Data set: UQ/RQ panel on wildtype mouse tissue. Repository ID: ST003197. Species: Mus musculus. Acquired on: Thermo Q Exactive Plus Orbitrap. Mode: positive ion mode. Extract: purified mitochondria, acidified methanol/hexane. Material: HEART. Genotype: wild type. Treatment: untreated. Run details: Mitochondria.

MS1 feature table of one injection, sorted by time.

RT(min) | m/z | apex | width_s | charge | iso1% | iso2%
9.52 | 605.424 | 1.5e4 | 4 | - | - | -
9.52 | 869.708 | 1.8e4 | 3 | - | - | -
9.53 | 648.473 | 1.5e4 | 1 | - | - | -
9.53 | 907.646 | 1.6e4 | 3 | - | - | -
9.53 | 669.429 | 2.5e4 | 13 | - | - | -
9.53 | 832.640 | 1.8e4 | 3 | - | - | -
9.53 | 601.465 | 1.8e4 | 1 | - | - | -
9.53 | 911.708 | 1.4e4 | 5 | - | - | -
9.53 | 638.642 | 2.5e4 | 3 | - | - | -
9.53 | 689.529 | 2.0e4 | 15 | - | - | -
9.53 | 816.646 | 1.7e4 | 2 | - | - | -
9.53 | 643.369 | 1.7e4 | 11 | - | - | -
9.53 | 834.600 | 1.5e4 | 5 | - | - | -
9.53 | 727.464 | 1.4e4 | 9 | - | - | -
9.54 | 753.513 | 2.8e4 | 31 | - | - | -
9.54 | 879.618 | 2.3e4 | 5 | - | - | -
9.54 | 792.569 | 1.7e4 | 2 | - | - | -
9.54 | 917.701 | 1.5e4 | 11 | - | - | -
9.54 | 617.470 | 1.5e4 | 3 | - | - | -
9.54 | 700.559 | 1.4e4 | 5 | - | - | -
9.54 | 920.708 | 2.0e4 | 16 | - | - | -
9.54 | 601.470 | 2.0e4 | 9 | - | - | -
9.54 | 836.581 | 1.8e4 | 7 | 1 | 73 | -
9.54 | 907.667 | 1.8e4 | 1 | - | - | -
9.54 | 700.556 | 1.7e4 | 2 | - | - | -
9.54 | 902.682 | 1.7e4 | 1 | - | - | -
9.54 | 677.476 | 1.4e4 | 1 | - | - | -
9.55 | 820.602 | 1.7e4 | 18 | - | - | -
9.55 | 633.648 | 1.6e4 | 2 | - | - | -
9.55 | 673.535 | 1.5e4 | 1 | - | - | -
9.55 | 922.738 | 1.8e4 | 1 | - | - | -
9.55 | 836.593 | 1.5e4 | 2 | 1 | 84 | -
9.56 | 811.572 | 1.6e4 | 4 | - | - | -
9.56 | 761.587 | 1.8e4 | 3 | - | - | -
9.56 | 730.552 | 2.1e4 | 2 | - | - | -
9.56 | 790.586 | 1.7e4 | 11 | - | - | -
9.57 | 611.617 | 3.1e4 | 8 | - | - | -
9.57 | 797.524 | 1.4e4 | 1 | 1 | 45 | -
9.57 | 638.619 | 2.6e4 | 2 | - | - | -
9.58 | 757.464 | 1.6e4 | 10 | - | - | -
9.58 | 791.550 | 1.4e4 | 2 | - | - | -
9.58 | 879.625 | 2.4e4 | 2 | - | - | -
9.58 | 907.650 | 1.8e4 | 2 | - | - | -
9.60 | 731.493 | 2.0e4 | 12 | - | - | -
9.60 | 902.690 | 1.4e4 | 13 | - | - | -
9.60 | 809.583 | 1.6e4 | 9 | - | - | -
9.60 | 693.456 | 1.5e4 | 1 | - | - | -
9.60 | 733.553 | 1.4e4 | 2 | - | - | -
9.60 | 893.705 | 3.1e4 | 12 | 1 | 49 | -
9.60 | 686.542 | 2.6e4 | 8 | - | - | -
9.60 | 922.735 | 2.0e4 | 2 | 1 | 77 | -
9.60 | 751.522 | 1.9e4 | 3 | - | - | -
9.60 | 794.599 | 1.5e4 | 2 | - | - | -
9.60 | 791.559 | 1.5e4 | 3 | - | - | -
9.60 | 655.382 | 1.5e4 | 1 | 1 | 38 | -
9.60 | 819.599 | 1.5e4 | 10 | - | - | -
9.60 | 659.510 | 1.4e4 | 7 | - | - | -
9.60 | 726.452 | 1.4e4 | 2 | - | - | -
9.60 | 638.643 | 2.5e4 | 2 | - | - | -
9.60 | 661.506 | 2.2e4 | 9 | - | - | -
9.60 | 879.616 | 2.2e4 | 3 | - | - | -
9.60 | 832.648 | 1.8e4 | 7 | - | - | -
9.60 | 774.584 | 1.8e4 | 8 | - | - | -
9.61 | 730.562 | 2.3e4 | 3 | - | - | -
9.61 | 649.441 | 1.7e4 | 4 | - | - | -
9.61 | 894.713 | 1.5e4 | 1 | - | - | -
9.61 | 923.766 | 1.4e4 | 1 | - | - | -
9.62 | 614.485 | 2.9e4 | 8 | - | - | -
9.62 | 733.543 | 1.4e4 | 2 | - | - | -
9.62 | 682.487 | 1.9e4 | 8 | - | - | -
9.62 | 700.562 | 1.4e4 | 7 | - | - | -
9.62 | 638.620 | 2.6e4 | 1 | - | - | -
9.62 | 659.516 | 1.6e4 | 2 | - | - | -
9.63 | 673.537 | 1.7e4 | 8 | - | - | -
9.63 | 797.539 | 1.5e4 | 3 | 1 | 56 | -
9.64 | 880.618 | 1.8e4 | 12 | - | - | -
9.64 | 677.488 | 1.8e4 | 9 | - | - | -
9.64 | 693.468 | 1.7e4 | 2 | - | - | -
9.64 | 633.646 | 1.6e4 | 2 | - | - | -
9.64 | 605.520 | 1.4e4 | 2 | - | - | -
9.64 | 687.404 | 1.4e4 | 9 | - | - | -
9.64 | 818.612 | 1.4e4 | 2 | - | - | -
9.64 | 666.467 | 1.4e4 | 5 | - | - | -
9.64 | 732.553 | 2.5e4 | 4 | - | - | -
9.64 | 690.527 | 1.8e4 | 11 | - | - | -
9.65 | 639.617 | 1.4e4 | 3 | - | - | -
9.66 | 638.643 | 2.6e4 | 4 | - | - | -
9.66 | 835.576 | 2.3e4 | 20 | - | - | -
9.66 | 863.618 | 2.2e4 | 4 | - | - | -
9.66 | 713.446 | 2.1e4 | 4 | - | - | -
9.66 | 790.595 | 1.6e4 | 1 | - | - | -
9.66 | 909.688 | 1.6e4 | 2 | - | - | -
9.66 | 921.727 | 2.9e4 | 3 | 1 | 65 | -
9.66 | 919.717 | 2.5e4 | 3 | - | - | -
9.66 | 897.735 | 2.4e4 | 6 | - | - | -
9.66 | 907.649 | 2.3e4 | 6 | - | - | -
9.66 | 869.708 | 2.1e4 | 2 | 1 | 61 | -
9.66 | 774.448 | 2.1e4 | 5 | - | - | -
9.66 | 605.530 | 1.9e4 | 2 | - | - | -
9.66 | 751.530 | 1.8e4 | 1 | - | - | -
9.66 | 649.437 | 1.8e4 | 1 | - | - | -
9.66 | 894.707 | 1.7e4 | 4 | - | - | -
9.66 | 819.604 | 1.7e4 | 1 | - | - | -
9.66 | 777.584 | 1.6e4 | 5 | - | - | -
9.66 | 951.651 | 1.4e4 | 1 | - | - | -
9.66 | 891.674 | 1.4e4 | 2 | - | - | -
9.66 | 917.694 | 1.6e4 | 3 | - | - | -
9.66 | 792.571 | 1.9e4 | 1 | - | - | -
9.67 | 818.470 | 2.1e4 | 13 | - | - | -
9.67 | 767.534 | 2.0e4 | 12 | - | - | -
9.67 | 633.647 | 1.9e4 | 1 | - | - | -
9.67 | 656.526 | 1.6e4 | 23 | - | - | -
9.67 | 749.539 | 1.6e4 | 2 | - | - | -
9.67 | 791.557 | 1.5e4 | 3 | - | - | -
9.67 | 879.626 | 2.0e4 | 3 | - | - | -
9.68 | 792.580 | 2.2e4 | 9 | - | - | -
9.68 | 731.495 | 2.2e4 | 4 | - | - | -
9.68 | 832.653 | 1.6e4 | 1 | - | - | -
9.69 | 836.585 | 2.0e4 | 5 | - | - | -
9.69 | 934.880 | 1.8e4 | 2 | - | - | -
9.69 | 749.553 | 1.5e4 | 5 | - | - | -
9.69 | 880.629 | 1.7e4 | 1 | - | - | -
9.69 | 726.455 | 1.5e4 | 3 | - | - | -
9.69 | 660.493 | 3.0e4 | 299 | - | - | -
9.69 | 639.407 | 2.6e4 | 2 | - | - | -
9.69 | 746.565 | 1.9e4 | 11 | - | - | -
9.69 | 601.451 | 2.0e4 | 1 | - | - | -
9.69 | 683.423 | 1.8e4 | 1 | 2 | 60 | -
9.70 | 604.345 | 3.3e4 | 1 | - | - | -
9.70 | 648.369 | 3.0e4 | 1 | - | - | -
9.70 | 704.517 | 2.4e4 | 12 | - | - | -
9.70 | 689.509 | 2.2e4 | 1 | 1 | 61 | -
9.70 | 683.431 | 2.2e4 | 1 | 2 | 49 | -
9.70 | 727.452 | 2.0e4 | 1 | - | - | -
9.70 | 705.941 | 1.4e4 | 1 | - | - | -
9.70 | 606.367 | 3.2e4 | 2 | 1 | 56 | -
9.70 | 653.425 | 3.0e4 | 2 | - | - | -
9.70 | 840.554 | 2.6e4 | 1 | - | - | -
9.70 | 645.476 | 2.6e4 | 1 | - | - | -
9.70 | 733.548 | 2.2e4 | 2 | - | - | -
9.70 | 745.426 | 2.2e4 | 1 | - | - | -
9.70 | 605.412 | 2.2e4 | 2 | - | - | -
9.70 | 621.899 | 1.6e4 | 1 | - | - | -
9.70 | 854.595 | 2.9e4 | 1 | - | - | -
9.70 | 730.425 | 2.8e4 | 4 | - | - | -
9.70 | 767.541 | 2.1e4 | 2 | - | - | -
9.70 | 624.375 | 1.6e4 | 1 | - | - | -
9.70 | 890.661 | 1.5e4 | 1 | - | - | -
9.70 | 673.345 | 1.4e4 | 1 | - | - | -
9.70 | 777.568 | 3.0e4 | 1 | - | - | -
9.70 | 916.544 | 3.0e4 | 1 | - | - | -
9.70 | 843.677 | 2.6e4 | 1 | - | - | -
9.70 | 643.391 | 2.3e4 | 1 | - | - | -
9.70 | 819.607 | 2.1e4 | 1 | - | - | -
9.70 | 765.526 | 1.8e4 | 3 | - | - | -
9.71 | 878.476 | 3.2e4 | 1 | - | - | -
9.71 | 903.499 | 3.2e4 | 1 | - | - | -
9.71 | 769.562 | 3.1e4 | 1 | - | - | -
9.71 | 898.599 | 2.7e4 | 2 | - | - | -
9.71 | 852.651 | 2.5e4 | 2 | - | - | -
9.71 | 794.607 | 2.2e4 | 1 | - | - | -
9.71 | 820.615 | 2.2e4 | 2 | - | - | -
9.71 | 828.522 | 2.0e4 | 1 | - | - | -
9.71 | 870.699 | 1.7e4 | 3 | - | - | -
9.71 | 709.947 | 1.5e4 | 1 | - | - | -
9.71 | 638.654 | 2.9e4 | 3 | - | - | -
9.71 | 756.580 | 2.3e4 | 3 | - | - | -
9.71 | 636.394 | 1.9e4 | 1 | - | - | -
9.71 | 605.427 | 1.7e4 | 2 | - | - | -
9.71 | 633.667 | 1.4e4 | 2 | - | - | -
9.71 | 839.666 | 2.2e4 | 1 | - | - | -
9.71 | 606.787 | 2.1e4 | 3 | - | - | -
9.71 | 639.649 | 2.1e4 | 1 | - | - | -
9.71 | 625.727 | 2.1e4 | 1 | - | - | -
9.71 | 917.553 | 2.0e4 | 1 | - | - | -
9.71 | 846.617 | 1.9e4 | 1 | - | - | -
9.71 | 850.633 | 1.9e4 | 1 | - | - | -
9.71 | 657.700 | 1.8e4 | 1 | - | - | -
9.71 | 637.658 | 1.5e4 | 1 | - | - | -
9.71 | 688.717 | 1.5e4 | 1 | - | - | -
9.71 | 628.004 | 1.4e4 | 1 | - | - | -
9.71 | 667.478 | 1.4e4 | 2 | - | - | -
9.71 | 647.681 | 3.0e4 | 2 | - | - | -
9.71 | 877.504 | 2.9e4 | 1 | - | - | -
9.71 | 900.523 | 2.9e4 | 1 | - | - | -
9.71 | 798.609 | 2.9e4 | 1 | - | - | -
9.71 | 865.514 | 2.7e4 | 2 | - | - | -
9.71 | 830.659 | 2.5e4 | 2 | - | - | -
9.71 | 884.506 | 2.4e4 | 1 | - | - | -
9.71 | 953.776 | 2.3e4 | 7 | - | - | -
9.71 | 658.696 | 2.2e4 | 1 | - | - | -
9.71 | 676.689 | 2.0e4 | 2 | - | - | -
9.71 | 907.521 | 1.8e4 | 1 | - | - | -
9.71 | 653.687 | 1.8e4 | 1 | - | - | -
9.71 | 608.663 | 1.5e4 | 2 | 2 | 53 | -
9.71 | 978.791 | 1.4e4 | 1 | - | - | -
9.72 | 679.699 | 3.0e4 | 2 | - | - | -
9.72 | 749.537 | 3.0e4 | 2 | - | - | -
9.72 | 912.523 | 2.9e4 | 2 | - | - | -
9.72 | 782.439 | 2.4e4 | 5 | - | - | -
9.72 | 614.717 | 2.2e4 | 2 | - | - | -
9.72 | 662.725 | 2.1e4 | 2 | - | - | -
9.72 | 801.628 | 2.0e4 | 2 | - | - | -
9.72 | 940.775 | 1.6e4 | 3 | - | - | -
9.72 | 621.157 | 1.4e4 | 1 | - | - | -
9.72 | 624.743 | 2.9e4 | 2 | - | - | -
9.72 | 612.715 | 2.8e4 | 2 | - | - | -
9.72 | 642.378 | 2.6e4 | 2 | - | - | -
9.72 | 680.690 | 2.5e4 | 2 | - | - | -
9.72 | 636.761 | 2.2e4 | 1 | - | - | -
9.72 | 667.671 | 2.0e4 | 1 | - | - | -
9.72 | 666.673 | 2.0e4 | 2 | - | - | -
9.72 | 668.637 | 2.0e4 | 1 | - | - | -
9.72 | 884.522 | 1.8e4 | 2 | - | - | -
9.72 | 625.392 | 1.6e4 | 3 | - | - | -
9.72 | 657.987 | 1.5e4 | 2 | - | - | -
9.72 | 885.513 | 3.0e4 | 1 | - | - | -
9.72 | 690.736 | 2.8e4 | 1 | - | - | -
9.72 | 843.663 | 2.7e4 | 7 | - | - | -
9.72 | 851.477 | 2.7e4 | 1 | - | - | -
9.72 | 934.528 | 2.5e4 | 1 | - | - | -
9.72 | 689.743 | 2.5e4 | 1 | - | - | -
9.72 | 620.761 | 2.4e4 | 2 | - | - | -
9.72 | 678.694 | 2.2e4 | 1 | - | - | -
9.72 | 717.683 | 1.9e4 | 1 | 1 | 69 | -
9.72 | 847.632 | 1.8e4 | 1 | - | - | -
9.72 | 730.224 | 1.7e4 | 1 | - | - | -
9.72 | 686.633 | 1.6e4 | 1 | - | - | -
9.72 | 951.558 | 3.3e4 | 4 | - | - | -
9.72 | 902.515 | 3.3e4 | 2 | - | - | -
9.72 | 892.503 | 3.2e4 | 2 | - | - | -
9.72 | 689.738 | 2.5e4 | 1 | - | - | -
9.72 | 626.750 | 2.5e4 | 1 | - | - | -
9.72 | 691.734 | 2.3e4 | 2 | - | - | -
9.72 | 681.699 | 2.2e4 | 2 | - | - | -
9.72 | 939.537 | 2.2e4 | 2 | - | - | -
9.72 | 956.505 | 2.1e4 | 2 | - | - | -
9.72 | 696.661 | 1.9e4 | 2 | - | - | -
9.72 | 687.634 | 1.7e4 | 2 | - | - | -
9.72 | 713.443 | 1.5e4 | 6 | - | - | -
9.72 | 675.699 | 1.5e4 | 1 | - | - | -
9.72 | 816.062 | 1.4e4 | 3 | - | - | -
9.73 | 613.714 | 2.9e4 | 2 | - | - | -
9.73 | 611.722 | 2.7e4 | 2 | - | - | -
9.73 | 630.787 | 2.6e4 | 2 | - | - | -
9.73 | 896.517 | 2.5e4 | 2 | - | - | -
9.73 | 830.681 | 2.4e4 | 1 | - | - | -
9.73 | 820.587 | 1.9e4 | 2 | - | - | -
9.73 | 870.007 | 1.6e4 | 1 | - | - | -
9.73 | 732.417 | 2.2e4 | 4 | - | - | -
9.73 | 828.653 | 1.9e4 | 2 | - | - | -
9.73 | 912.587 | 1.9e4 | 1 | - | - | -
9.73 | 799.571 | 1.8e4 | 1 | - | - | -
9.73 | 815.072 | 1.7e4 | 1 | - | - | -
9.73 | 966.565 | 1.7e4 | 1 | - | - | -
9.73 | 824.620 | 2.8e4 | 5 | - | - | -
9.73 | 938.544 | 2.8e4 | 4 | - | - | -
9.73 | 957.506 | 2.6e4 | 2 | 1 | 91 | -
9.73 | 699.763 | 2.1e4 | 2 | - | - | -
9.73 | 748.651 | 2.0e4 | 1 | - | - | -
9.73 | 778.588 | 1.9e4 | 1 | - | - | -
9.73 | 804.585 | 1.5e4 | 2 | - | - | -
9.73 | 832.604 | 3.3e4 | 1 | - | - | -
9.73 | 869.484 | 3.3e4 | 2 | - | - | -
9.73 | 725.519 | 2.7e4 | 1 | - | - | -
9.73 | 794.575 | 2.6e4 | 6 | - | - | -
9.73 | 856.498 | 2.3e4 | 1 | - | - | -
9.73 | 849.496 | 1.9e4 | 2 | - | - | -
9.73 | 873.509 | 1.8e4 | 1 | - | - | -
9.73 | 601.519 | 1.6e4 | 2 | - | - | -
9.73 | 801.048 | 1.6e4 | 5 | - | - | -
9.73 | 669.419 | 1.5e4 | 1 | - | - | -
9.73 | 653.675 | 1.4e4 | 1 | - | - | -
9.74 | 777.570 | 2.5e4 | 2 | - | - | -
9.74 | 853.647 | 1.7e4 | 3 | - | - | -
9.74 | 764.635 | 1.7e4 | 1 | - | - | -
9.74 | 854.483 | 1.6e4 | 2 | - | - | -
9.74 | 617.790 | 1.6e4 | 3 | - | - | -
9.74 | 864.483 | 3.3e4 | 2 | - | - | -
9.74 | 905.496 | 3.2e4 | 2 | - | - | -
9.74 | 752.543 | 3.0e4 | 2 | - | - | -
9.74 | 952.565 | 2.2e4 | 2 | - | - | -
9.74 | 894.007 | 2.2e4 | 2 | - | - | -
9.74 | 858.005 | 1.6e4 | 2 | - | - | -
9.74 | 868.489 | 2.9e4 | 1 | - | - | -
9.74 | 855.490 | 2.7e4 | 2 | - | - | -
9.74 | 880.997 | 2.1e4 | 2 | - | - | -
9.74 | 618.489 | 1.7e4 | 6 | - | - | -
9.74 | 640.159 | 1.4e4 | 2 | - | - | -
9.74 | 867.495 | 2.1e4 | 2 | 2 | 103 | -
9.74 | 867.013 | 1.9e4 | 2 | - | - | -
9.75 | 866.479 | 2.4e4 | 2 | - | - | -
9.75 | 630.637 | 2.2e4 | 2 | - | - | -
9.75 | 857.484 | 2.0e4 | 3 | - | - | -
9.75 | 869.996 | 1.8e4 | 2 | - | - | -
9.75 | 884.743 | 1.8e4 | 3 | - | - | -
9.75 | 632.640 | 1.8e4 | 1 | - | - | -
9.75 | 831.493 | 1.6e4 | 1 | - | - | -
9.75 | 771.579 | 1.5e4 | 2 | - | - | -
9.75 | 895.011 | 1.9e4 | 2 | - | - | -
9.75 | 929.777 | 1.7e4 | 7 | - | - | -
9.75 | 602.202 | 1.6e4 | 2 | - | - | -
9.75 | 845.999 | 1.4e4 | 1 | - | - | -
9.75 | 806.428 | 2.8e4 | 2 | - | - | -
9.75 | 916.432 | 2.6e4 | 3 | - | - | -
9.75 | 872.468 | 2.5e4 | 1 | - | - | -
9.75 | 929.466 | 1.7e4 | 1 | - | - | -
9.75 | 802.524 | 1.5e4 | 1 | - | - | -
9.75 | 751.549 | 1.4e4 | 1 | - | - | -
9.75 | 937.541 | 3.3e4 | 2 | - | - | -
9.75 | 924.503 | 2.3e4 | 3 | - | - | -
9.75 | 805.450 | 1.6e4 | 3 | - | - | -
9.75 | 869.007 | 1.6e4 | 3 | - | - | -
9.75 | 971.495 | 1.4e4 | 2 | - | - | -
9.76 | 777.553 | 2.4e4 | 6 | - | - | -
9.76 | 852.641 | 1.9e4 | 4 | - | - | -
9.76 | 751.539 | 1.6e4 | 2 | - | - | -
9.76 | 931.472 | 3.1e4 | 2 | - | - | -
9.76 | 608.391 | 2.3e4 | 1 | - | - | -
9.76 | 720.560 | 2.2e4 | 15 | - | - | -
9.76 | 677.229 | 1.8e4 | 1 | - | - | -
9.76 | 886.764 | 3.0e4 | 4 | - | - | -
9.76 | 907.473 | 3.0e4 | 2 | - | - | -
9.76 | 775.608 | 2.7e4 | 6 | - | - | -
9.76 | 957.503 | 2.7e4 | 1 | - | - | -
9.76 | 954.784 | 1.8e4 | 8 | - | - | -
9.76 | 658.255 | 1.7e4 | 3 | - | - | -
9.76 | 633.583 | 1.7e4 | 3 | - | - | -
9.76 | 978.783 | 1.5e4 | 4 | - | - | -
9.76 | 842.027 | 1.4e4 | 2 | - | - | -
9.76 | 868.477 | 2.8e4 | 1 | - | - | -
9.76 | 872.640 | 2.4e4 | 1 | - | - | -
9.76 | 726.526 | 1.9e4 | 1 | - | - | -
9.76 | 799.559 | 1.6e4 | 2 | - | - | -
9.76 | 627.201 | 1.6e4 | 2 | - | - | -
9.76 | 716.539 | 1.4e4 | 6 | - | - | -
9.77 | 807.573 | 3.3e4 | 9 | - | - | -
9.77 | 921.494 | 3.2e4 | 3 | - | - | -
9.77 | 871.468 | 3.2e4 | 2 | - | - | -
9.77 | 830.681 | 3.0e4 | 2 | - | - | -
9.77 | 932.465 | 2.6e4 | 1 | - | - | -
9.77 | 940.491 | 2.5e4 | 1 | - | - | -
9.77 | 748.523 | 2.3e4 | 3 | - | - | -
9.77 | 968.485 | 2.1e4 | 3 | - | - | -
9.77 | 867.471 | 2.1e4 | 4 | - | - | -
9.77 | 952.545 | 2.0e4 | 2 | - | - | -
9.77 | 960.536 | 1.7e4 | 2 | 1 | 97 | -
9.77 | 884.747 | 1.6e4 | 4 | - | - | -
9.77 | 873.498 | 1.6e4 | 3 | - | - | -
9.77 | 898.486 | 3.3e4 | 3 | - | - | -
9.77 | 663.337 | 2.9e4 | 6 | 1 | 44 | -
9.77 | 767.552 | 2.9e4 | 1 | - | - | -
9.77 | 801.685 | 2.4e4 | 3 | - | - | -
9.77 | 756.567 | 2.0e4 | 3 | - | - | -
9.77 | 701.511 | 2.0e4 | 6 | - | - | -
9.77 | 930.594 | 1.9e4 | 2 | - | - | -
9.77 | 907.631 | 1.8e4 | 2 | - | - | -
9.77 | 778.562 | 1.7e4 | 2 | - | - | -
9.77 | 600.500 | 1.6e4 | 1 | - | - | -
9.77 | 733.555 | 1.6e4 | 2 | - | - | -
9.77 | 728.563 | 1.5e4 | 6 | - | - | -
9.77 | 828.675 | 1.5e4 | 13 | - | - | -
9.77 | 718.537 | 3.0e4 | 14 | - | - | -
9.77 | 849.483 | 3.0e4 | 2 | - | - | -
9.77 | 801.667 | 2.8e4 | 3 | - | - | -
9.77 | 957.518 | 2.4e4 | 5 | - | - | -
9.77 | 913.583 | 2.2e4 | 2 | - | - | -
9.77 | 707.367 | 1.9e4 | 6 | - | - | -
9.77 | 914.764 | 1.8e4 | 7 | - | - | -
9.77 | 797.579 | 1.7e4 | 2 | - | - | -
9.77 | 608.385 | 1.7e4 | 4 | 1 | 50 | -
9.77 | 831.672 | 1.7e4 | 2 | - | - | -
9.77 | 935.509 | 2.5e4 | 2 | - | - | -
9.77 | 875.724 | 1.8e4 | 5 | - | - | -
9.77 | 940.770 | 1.7e4 | 5 | - | - | -
9.77 | 677.223 | 1.5e4 | 2 | - | - | -
9.77 | 610.337 | 1.5e4 | 5 | - | - | -
9.78 | 765.520 | 2.8e4 | 5 | - | - | -
9.78 | 828.506 | 2.8e4 | 11 | 1 | 56 | -
9.78 | 826.657 | 2.8e4 | 5 | - | - | -
9.78 | 793.702 | 2.7e4 | 2 | - | - | -
9.78 | 798.598 | 2.1e4 | 2 | - | - | -
9.78 | 678.226 | 2.0e4 | 5 | - | - | -
9.78 | 848.629 | 1.8e4 | 5 | - | - | -
9.78 | 826.502 | 1.6e4 | 4 | - | - | -
9.78 | 740.529 | 1.6e4 | 1 | - | - | -
9.78 | 748.613 | 3.0e4 | 6 | - | - | -
9.78 | 891.490 | 2.4e4 | 2 | - | - | -
9.78 | 719.545 | 1.6e4 | 5 | - | - | -
9.78 | 984.489 | 1.4e4 | 1 | - | - | -
9.78 | 931.484 | 2.9e4 | 1 | 1 | 85 | -
9.78 | 884.489 | 2.7e4 | 3 | - | - | -
9.78 | 933.532 | 2.6e4 | 7 | - | - | -
9.78 | 934.531 | 2.6e4 | 1 | - | - | -
9.78 | 915.461 | 2.1e4 | 1 | - | - | -
9.78 | 702.534 | 1.9e4 | 10 | - | - | -
9.78 | 802.663 | 1.6e4 | 2 | - | - | -
9.79 | 870.452 | 3.3e4 | 2 | - | - | -
9.79 | 903.545 | 3.1e4 | 2 | - | - | -
9.79 | 675.501 | 2.7e4 | 7 | 1 | 46 | -
